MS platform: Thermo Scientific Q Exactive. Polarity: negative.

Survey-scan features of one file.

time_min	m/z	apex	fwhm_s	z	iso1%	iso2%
12.00	74.044	5.9e5	7	-	-	-
12.00	72.993	5.5e5	24	-	-	-
12.00	259.076	4.9e5	31	-	-	-
12.02	221.053	5.5e7	27	1	0	1
12.02	246.100	2.4e6	19	-	-	-
12.02	117.038	2.4e6	21	-	-	-
12.02	100.030	2.4e6	19	-	-	-
12.02	366.150	2.2e6	22	-	-	-
12.02	73.020	1.4e6	19	-	-	-
12.02	87.027	1.0e6	17	-	-	-
12.02	180.066	1.0e6	18	-	-	-
12.02	179.056	8.0e5	19	1	7	-
12.02	309.132	5.0e5	18	-	-	-
12.05	185.076	2.7e8	19	1	0	1
12.05	245.097	1.0e8	19	1	0	2
12.05	92.034	7.0e7	19	1	0	-
12.05	74.023	3.6e7	19	-	-	-
12.05	118.041	3.4e7	19	1	0	1
12.05	123.048	3.2e7	19	1	0	1
12.05	371.159	2.9e7	18	1	0	2
12.05	184.073	2.2e7	19	-	-	-
12.05	105.038	2.1e7	21	-	-	-
12.05	149.055	2.0e7	19	-	-	-
12.05	136.051	8.0e6	21	-	-	-
12.05	244.094	7.9e6	19	-	-	-
12.05	370.156	4.2e6	17	-	-	-
12.05	89.043	4.0e6	19	1	2	-
12.05	122.045	1.8e6	18	-	-	-
12.05	104.034	1.2e6	14	-	-	-
12.05	231.081	1.1e6	18	-	-	-
12.05	431.180	7.7e5	17	-	-	-
12.05	186.080	5.9e5	19	-	-	-
12.07	167.065	3.1e7	19	1	0	1
12.07	154.062	5.9e6	19	-	-	-
12.07	90.019	5.2e6	21	-	-	-
12.07	166.062	2.7e6	18	-	-	-
12.07	74.999	2.0e6	21	-	-	-
12.07	148.051	1.6e6	19	-	-	-
12.07	116.928	1.2e6	48	-	-	-
12.07	153.059	4.5e5	18	-	-	-
12.09	91.031	2.9e6	18	-	-	-
12.09	183.069	1.8e6	19	-	-	-
12.09	131.044	1.7e6	19	-	-	-
12.09	74.003	6.5e5	18	-	-	-
12.09	103.022	5.8e5	19	-	-	-
12.09	123.004	4.8e5	18	-	-	-
12.09	123.091	4.7e5	8	-	-	-
12.12	92.063	1.2e6	17	-	-	-
12.12	135.048	5.8e5	11	-	-	-
12.12	118.082	5.0e5	17	-	-	-
12.12	118.000	4.7e5	13	-	-	-
12.14	379.145	1.4e7	27	-	-	-
12.14	378.149	3.5e6	27	-	-	-
12.14	378.142	1.9e6	28	-	-	-
12.14	565.228	1.0e6	27	-	-	-
12.14	377.145	5.0e5	27	-	-	-
12.26	265.083	9.3e5	10	1	13	-
12.33	222.134	7.0e5	27	1	12	-
12.77	115.051	7.4e5	9	1	5	-
12.97	125.900	5.4e5	24	-	-	-
13.04	105.989	5.2e5	96	-	-	-
13.19	359.125	5.6e5	9	1	16	-
13.19	118.010	5.0e5	13	-	-	-
13.21	200.054	7.2e5	29	1	7	-
13.24	259.091	1.4e6	22	1	9	-
13.24	203.028	1.1e6	23	-	-	-
13.26	146.966	2.1e6	74	-	-	-
13.26	304.134	1.5e6	22	1	4	2
13.26	72.009	7.8e5	37	1	3	-
13.26	131.035	6.4e5	23	1	6	-
13.26	334.063	5.0e5	23	-	-	-
13.28	118.051	3.3e7	24	1	0	1
13.28	123.902	2.9e6	49	1	1	-
13.28	119.054	1.5e6	24	1	2	-
13.31	164.038	2.4e6	16	1	5	4
13.31	286.124	1.3e6	11	1	4	-
13.31	127.897	4.2e5	49	-	-	-
13.33	117.019	7.5e5	13	-	-	-
13.36	125.900	1.2e6	22	-	-	-
13.36	292.016	1.2e6	24	1	4	2
13.36	118.010	4.3e5	11	1	5	-
13.38	201.025	1.6e6	75	1	6	15
13.38	174.992	8.5e5	102	1	5	-
13.45	235.953	8.0e5	73	-	-	-
13.48	103.004	1.5e6	11	1	4	1
13.48	172.958	6.4e5	83	-	-	-
13.50	74.024	6.1e6	14	1	2	1
13.55	145.062	1.1e6	11	1	6	-
13.57	146.046	1.0e6	10	1	5	3
13.64	219.562	7.1e5	7	2	18	-
13.67	104.035	1.2e7	16	1	3	1
13.67	236.953	2.9e6	20	-	-	-
13.67	115.921	1.3e6	20	-	-	-
13.67	278.000	9.5e5	42	1	3	6
13.67	440.132	6.5e5	7	1	20	-
13.67	416.145	4.9e5	17	-	-	-
13.69	300.193	5.4e5	17	1	12	-
13.69	237.953	4.3e5	18	1	10	-
13.78	194.906	1.5e7	18	-	-	-
13.78	116.928	1.2e7	28	-	-	-
